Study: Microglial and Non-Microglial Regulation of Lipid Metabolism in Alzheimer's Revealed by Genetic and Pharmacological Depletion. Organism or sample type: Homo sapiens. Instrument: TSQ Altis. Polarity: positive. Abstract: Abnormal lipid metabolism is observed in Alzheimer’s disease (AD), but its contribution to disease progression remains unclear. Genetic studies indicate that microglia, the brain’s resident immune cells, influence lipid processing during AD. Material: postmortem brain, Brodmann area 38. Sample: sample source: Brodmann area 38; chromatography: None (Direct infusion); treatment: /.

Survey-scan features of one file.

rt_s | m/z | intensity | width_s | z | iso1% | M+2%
367 | 623.0 | 5.6e5 | 8 | - | - | -
367 | 678.8 | 5.5e5 | 8 | - | - | -
367 | 772.1 | 5.2e5 | 12 | - | - | -
368 | 723.8 | 1.0e6 | 9 | - | - | -
368 | 716.0 | 9.6e5 | 12 | - | - | -
368 | 652.3 | 9.5e5 | 40 | - | - | -
368 | 777.1 | 7.4e5 | 11 | - | - | -
368 | 829.8 | 5.6e5 | 17 | - | - | -
369 | 735.6 | 8.4e5 | 46 | - | - | -
369 | 666.3 | 7.6e5 | 27 | - | - | -
369 | 665.5 | 7.5e5 | 12 | - | - | -
369 | 727.0 | 7.3e5 | 22 | - | - | -
369 | 747.5 | 7.0e5 | 20 | - | - | -
369 | 622.4 | 6.8e5 | 8 | - | - | -
369 | 605.1 | 6.3e5 | 8 | - | - | -
369 | 774.9 | 5.9e5 | 6 | - | - | -
369 | 688.2 | 5.4e5 | 47 | - | - | -
369 | 655.8 | 4.8e5 | 6 | - | - | -
370 | 725.3 | 1.2e6 | 14 | - | - | -
370 | 629.7 | 1.0e6 | 8 | - | - | -
370 | 688.7 | 7.0e5 | 6 | - | - | -
370 | 806.6 | 5.7e5 | 15 | - | - | -
370 | 650.0 | 7.1e5 | 42 | - | - | -
370 | 676.4 | 7.0e5 | 33 | - | - | -
370 | 824.4 | 4.9e5 | 9 | 1 | 59 | -
371 | 657.5 | 6.6e5 | 27 | - | - | -
371 | 616.4 | 5.8e5 | 19 | - | - | -
371 | 618.7 | 5.0e5 | 11 | - | - | -
372 | 698.8 | 1.6e6 | 3 | 1 | 57 | -
372 | 660.8 | 7.9e5 | 81 | - | - | -
372 | 808.1 | 6.4e5 | 16 | 1 | 82 | -
372 | 658.0 | 6.3e5 | 18 | - | - | -
372 | 701.7 | 6.0e5 | 8 | - | - | -
373 | 664.4 | 9.0e5 | 17 | - | - | -
373 | 601.0 | 7.6e5 | 18 | - | - | -
373 | 675.6 | 6.2e5 | 14 | - | - | -
373 | 677.2 | 5.2e5 | 18 | - | - | -
373 | 810.1 | 4.7e5 | 6 | - | - | -
374 | 785.9 | 9.7e5 | 9 | - | - | -
374 | 724.5 | 8.2e5 | 25 | - | - | -
374 | 708.3 | 8.2e5 | 9 | - | - | -
374 | 627.3 | 7.0e5 | 15 | - | - | -
374 | 715.5 | 6.4e5 | 21 | - | - | -
374 | 728.8 | 6.2e5 | 11 | 1 | 71 | -
374 | 634.4 | 7.5e5 | 30 | - | - | -
374 | 693.2 | 6.8e5 | 55 | - | - | -
374 | 717.0 | 4.6e5 | 25 | - | - | -
374 | 880.2 | 4.5e5 | 24 | - | - | -
375 | 664.9 | 1.0e6 | 46 | - | - | -
375 | 639.2 | 6.8e5 | 7 | - | - | -
375 | 701.2 | 5.7e5 | 11 | - | - | -
375 | 678.6 | 5.1e5 | 6 | - | - | -
375 | 911.7 | 5.1e5 | 21 | - | - | -
375 | 960.0 | 5.1e5 | 8 | - | - | -
375 | 720.7 | 5.0e5 | 7 | - | - | -
376 | 675.8 | 1.0e6 | 4 | - | - | -
376 | 710.5 | 9.3e5 | 83 | - | - | -
376 | 654.6 | 7.6e5 | 10 | - | - | -
376 | 631.7 | 6.2e5 | 8 | - | - | -
376 | 610.9 | 5.5e5 | 18 | - | - | -
376 | 619.2 | 4.7e5 | 4 | - | - | -
376 | 832.3 | 4.5e5 | 19 | - | - | -
377 | 686.8 | 9.3e5 | 6 | 1 | 69 | -
377 | 704.7 | 6.2e5 | 22 | - | - | -
377 | 702.9 | 6.1e5 | 20 | - | - | -
378 | 666.7 | 8.3e5 | 84 | - | - | -
378 | 760.5 | 7.8e5 | 23 | - | - | -
378 | 630.8 | 7.5e5 | 14 | - | - | -
378 | 668.2 | 4.7e5 | 43 | - | - | -
378 | 644.8 | 7.8e5 | 21 | - | - | -
378 | 706.0 | 5.8e5 | 33 | - | - | -
378 | 755.1 | 5.6e5 | 14 | - | - | -
378 | 824.0 | 4.9e5 | 10 | - | - | -
378 | 842.4 | 4.7e5 | 14 | - | - | -
379 | 714.0 | 1.1e6 | 6 | - | - | -
379 | 709.1 | 1.0e6 | 9 | - | - | -
379 | 774.3 | 8.7e5 | 13 | - | - | -
379 | 735.8 | 8.5e5 | 19 | - | - | -
379 | 659.5 | 7.0e5 | 23 | - | - | -
379 | 678.1 | 6.7e5 | 25 | - | - | -
379 | 972.2 | 6.5e5 | 12 | - | - | -
379 | 821.6 | 6.0e5 | 44 | - | - | -
379 | 716.5 | 4.5e5 | 15 | - | - | -
380 | 634.6 | 6.0e5 | 8 | - | - | -
380 | 714.7 | 5.5e5 | 7 | - | - | -
381 | 754.5 | 9.6e5 | 21 | - | - | -
381 | 658.2 | 6.2e5 | 12 | - | - | -
381 | 707.9 | 5.7e5 | 10 | - | - | -
381 | 771.9 | 5.1e5 | 7 | - | - | -
381 | 838.7 | 4.8e5 | 38 | - | - | -
381 | 847.9 | 4.7e5 | 26 | - | - | -
381 | 608.8 | 4.5e5 | 5 | - | - | -
382 | 737.7 | 1.4e6 | 6 | - | - | -
382 | 627.0 | 9.0e5 | 13 | - | - | -
382 | 684.6 | 7.9e5 | 6 | - | - | -
382 | 626.4 | 7.9e5 | 11 | - | - | -
382 | 836.8 | 6.8e5 | 39 | - | - | -
382 | 779.0 | 6.0e5 | 31 | - | - | -
382 | 745.0 | 5.9e5 | 9 | - | - | -
382 | 610.5 | 5.7e5 | 56 | - | - | -
382 | 802.0 | 4.8e5 | 6 | - | - | -
382 | 752.9 | 1.1e6 | 19 | - | - | -
382 | 746.8 | 8.8e5 | 6 | - | - | -
382 | 632.4 | 6.3e5 | 32 | - | - | -
382 | 854.6 | 6.3e5 | 30 | - | - | -
382 | 871.7 | 4.7e5 | 47 | - | - | -
382 | 823.4 | 4.7e5 | 10 | - | - | -
383 | 725.5 | 7.3e5 | 33 | - | - | -
383 | 642.3 | 6.4e5 | 14 | - | - | -
383 | 657.0 | 5.7e5 | 17 | - | - | -
383 | 745.4 | 4.7e5 | 23 | - | - | -
383 | 959.5 | 4.4e5 | 18 | - | - | -
384 | 669.7 | 1.5e6 | 6 | - | - | -
384 | 714.4 | 7.9e5 | 19 | - | - | -
384 | 678.4 | 7.2e5 | 6 | - | - | -
384 | 778.6 | 7.2e5 | 23 | - | - | -
384 | 671.4 | 7.1e5 | 39 | - | - | -
384 | 620.5 | 6.1e5 | 22 | - | - | -
384 | 628.1 | 5.8e5 | 24 | - | - | -
384 | 687.5 | 5.6e5 | 5 | - | - | -
384 | 655.7 | 5.3e5 | 9 | - | - | -
385 | 691.6 | 7.4e5 | 31 | - | - | -
385 | 652.6 | 5.9e5 | 10 | - | - | -
385 | 641.8 | 5.5e5 | 46 | - | - | -
385 | 758.9 | 5.4e5 | 6 | - | - | -
385 | 731.0 | 5.3e5 | 9 | - | - | -
385 | 701.6 | 5.2e5 | 11 | - | - | -
385 | 858.7 | 5.0e5 | 12 | - | - | -
385 | 632.0 | 4.6e5 | 7 | - | - | -
385 | 650.7 | 4.5e5 | 6 | - | - | -
386 | 665.3 | 1.5e6 | 6 | - | - | -
386 | 664.8 | 1.3e6 | 38 | - | - | -
386 | 829.5 | 6.2e5 | 22 | - | - | -
386 | 707.4 | 5.0e5 | 33 | - | - | -
386 | 722.0 | 4.7e5 | 7 | - | - | -
386 | 679.4 | 1.1e6 | 15 | - | - | -
386 | 786.1 | 6.8e5 | 7 | - | - | -
386 | 846.4 | 6.5e5 | 6 | - | - | -
386 | 808.8 | 5.5e5 | 5 | - | - | -
387 | 656.1 | 6.6e5 | 22 | - | - | -
388 | 667.0 | 7.5e5 | 14 | - | - | -
388 | 708.1 | 7.0e5 | 9 | - | - | -
388 | 848.8 | 5.9e5 | 12 | - | - | -
388 | 646.5 | 5.8e5 | 14 | - | - | -
388 | 642.7 | 5.4e5 | 5 | - | - | -
388 | 845.7 | 5.4e5 | 15 | - | - | -
388 | 773.7 | 5.3e5 | 25 | - | - | -
388 | 821.2 | 5.2e5 | 12 | - | - | -
388 | 618.7 | 5.1e5 | 15 | - | - | -
389 | 689.3 | 9.6e5 | 92 | - | - | -
389 | 711.1 | 8.5e5 | 37 | - | - | -
389 | 660.4 | 6.5e5 | 19 | - | - | -
389 | 662.9 | 5.0e5 | 40 | - | - | -
389 | 988.9 | 4.9e5 | 17 | - | - | -
390 | 752.2 | 8.7e5 | 8 | - | - | -
390 | 674.9 | 8.2e5 | 30 | - | - | -
390 | 724.3 | 7.8e5 | 26 | - | - | -
390 | 686.4 | 6.5e5 | 13 | - | - | -
390 | 643.5 | 6.3e5 | 8 | - | - | -
390 | 728.1 | 6.1e5 | 10 | - | - | -
390 | 649.0 | 5.9e5 | 21 | - | - | -
390 | 671.6 | 6.4e5 | 13 | - | - | -
390 | 616.1 | 5.9e5 | 19 | - | - | -
390 | 749.4 | 5.8e5 | 25 | - | - | -
390 | 824.4 | 5.4e5 | 26 | - | - | -
390 | 915.7 | 5.4e5 | 38 | - | - | -
391 | 679.6 | 1.0e6 | 6 | - | - | -
391 | 700.3 | 7.8e5 | 6 | - | - | -
391 | 678.8 | 7.0e5 | 14 | - | - | -
391 | 729.9 | 6.5e5 | 8 | - | - | -
391 | 823.6 | 5.0e5 | 26 | - | - | -
391 | 648.4 | 5.0e5 | 23 | - | - | -
392 | 630.1 | 8.2e5 | 31 | - | - | -
392 | 699.5 | 7.8e5 | 9 | - | - | -
392 | 635.7 | 7.0e5 | 38 | - | - | -
392 | 609.0 | 6.0e5 | 8 | - | - | -
392 | 913.9 | 5.4e5 | 46 | - | - | -
392 | 761.3 | 4.8e5 | 8 | - | - | -
393 | 686.2 | 8.9e5 | 13 | - | - | -
393 | 743.4 | 7.3e5 | 18 | 1 | 57 | -
393 | 626.5 | 5.6e5 | 14 | - | - | -
393 | 731.8 | 5.6e5 | 18 | - | - | -
394 | 748.1 | 1.1e6 | 9 | - | - | -
394 | 688.7 | 8.5e5 | 22 | - | - | -
394 | 748.7 | 6.7e5 | 34 | - | - | -
394 | 890.5 | 5.6e5 | 26 | 1 | 50 | -
394 | 804.2 | 5.5e5 | 13 | - | - | -
394 | 773.3 | 5.3e5 | 38 | - | - | -
394 | 928.5 | 5.1e5 | 13 | - | - | -
394 | 872.1 | 4.6e5 | 13 | - | - | -
394 | 754.1 | 7.6e5 | 14 | - | - | -
394 | 829.7 | 5.5e5 | 16 | - | - | -
394 | 916.0 | 5.5e5 | 16 | - | - | -
394 | 859.2 | 4.9e5 | 26 | - | - | -
395 | 754.6 | 8.7e5 | 34 | - | - | -
395 | 807.8 | 6.2e5 | 19 | - | - | -
395 | 751.6 | 5.6e5 | 23 | - | - | -
395 | 615.6 | 5.6e5 | 18 | - | - | -
395 | 810.6 | 5.2e5 | 63 | - | - | -
395 | 702.0 | 4.9e5 | 9 | - | - | -
